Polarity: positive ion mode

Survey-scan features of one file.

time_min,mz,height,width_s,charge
13.72,524.371,2.9e1,3,-
13.72,491.273,1.5e1,5,-
13.72,525.381,1.1e1,6,-
13.72,790.593,1.0e1,4,-
13.72,102.126,6.3e0,4,-
13.73,302.985,3.3e1,5,-
13.73,142.990,1.6e1,6,-
13.73,128.957,8.1e0,4,-
13.73,182.198,8.1e0,3,-
13.73,291.605,8.1e0,5,-
13.73,114.023,6.1e0,6,-
13.74,102.092,5.1e0,6,-
13.76,112.520,3.2e1,19,-
13.76,482.410,1.8e1,4,-
13.77,280.268,1.8e1,6,-
13.77,125.967,1.0e1,7,-
13.77,517.379,9.1e0,5,-
13.78,473.340,1.4e1,4,-
13.78,117.967,9.0e0,3,-
13.79,101.010,1.3e1,7,-
13.79,137.968,1.1e1,4,-
13.80,241.889,2.3e1,5,-
13.80,435.253,1.5e1,3,-
13.80,790.586,9.1e0,4,-
13.81,243.891,4.4e1,12,-
13.81,377.336,7.8e0,3,-
13.81,540.442,7.1e0,5,-
13.82,142.991,2.1e1,3,-
13.82,408.373,1.7e1,6,-
13.83,337.283,3.6e1,3,-
13.83,110.019,2.6e1,12,-
13.83,707.501,1.0e1,5,-
13.83,102.133,9.1e0,4,-
13.84,284.919,2.1e1,4,-
13.84,101.508,1.3e1,10,-
13.84,280.263,1.0e1,3,-
13.84,338.277,1.0e1,3,-
13.84,100.963,9.1e0,5,-
13.85,113.964,1.6e1,3,-
13.86,113.017,3.3e1,12,-
13.86,465.275,1.8e1,2,-
13.86,101.072,1.6e1,7,-
13.86,101.968,7.2e0,5,-
13.87,140.993,3.2e1,3,-
13.87,337.277,2.8e1,3,-
13.88,243.886,3.5e1,5,-
13.88,286.909,1.4e1,3,-
13.88,183.964,1.0e1,5,-
13.89,145.961,2.0e1,10,-
13.89,496.434,8.8e0,5,-
13.89,790.638,8.1e0,4,-
13.89,110.517,6.1e0,7,-
13.89,108.023,5.1e0,3,-
13.90,113.018,2.9e1,5,-
13.90,165.986,2.0e1,3,-
13.90,483.272,6.1e0,6,-
13.91,101.009,1.3e1,5,-
13.93,284.915,2.2e1,4,-
13.93,156.990,7.8e0,6,-
13.94,186.985,3.1e1,4,-
13.94,141.960,2.6e1,10,-
13.94,142.993,2.1e1,8,-
13.94,658.502,9.1e0,4,-
13.97,115.967,2.9e1,23,-
13.97,790.596,5.1e0,4,-
13.98,117.958,9.2e0,6,-
13.99,165.991,1.9e1,3,-
13.99,154.965,9.1e0,3,-
13.99,111.979,8.1e0,6,-
13.99,112.518,3.4e1,18,-
13.99,417.250,2.7e1,7,-
13.99,101.013,1.1e1,3,-
13.99,178.998,8.1e0,5,-
14.00,482.394,9.0e0,4,-
14.00,146.977,8.9e0,4,-
14.01,245.890,2.6e1,2,-
14.01,447.115,2.1e1,8,-
14.01,223.065,1.2e1,4,-
14.02,485.118,4.3e1,4,-
14.02,494.175,3.9e1,5,-
14.02,486.120,2.4e1,4,-
14.02,158.964,2.2e1,7,-
14.02,550.416,5.1e0,4,-
14.03,182.971,4.1e1,6,-
14.03,241.890,2.1e1,11,-
14.03,443.343,1.3e1,6,-
14.03,298.083,8.1e0,7,-
14.04,686.560,8.1e0,5,-
14.05,140.997,4.1e1,15,-
14.05,101.073,1.7e1,8,-
14.05,438.389,8.4e0,4,-
14.05,570.470,1.4e1,4,-
14.05,100.011,1.4e1,9,-
14.05,146.982,1.1e1,4,-
14.06,243.890,3.7e1,6,-
14.06,142.995,1.7e1,4,-
14.06,263.235,1.7e1,4,-
14.06,269.097,1.5e1,5,-
14.06,154.973,1.2e1,4,-
14.07,371.109,3.0e1,4,-
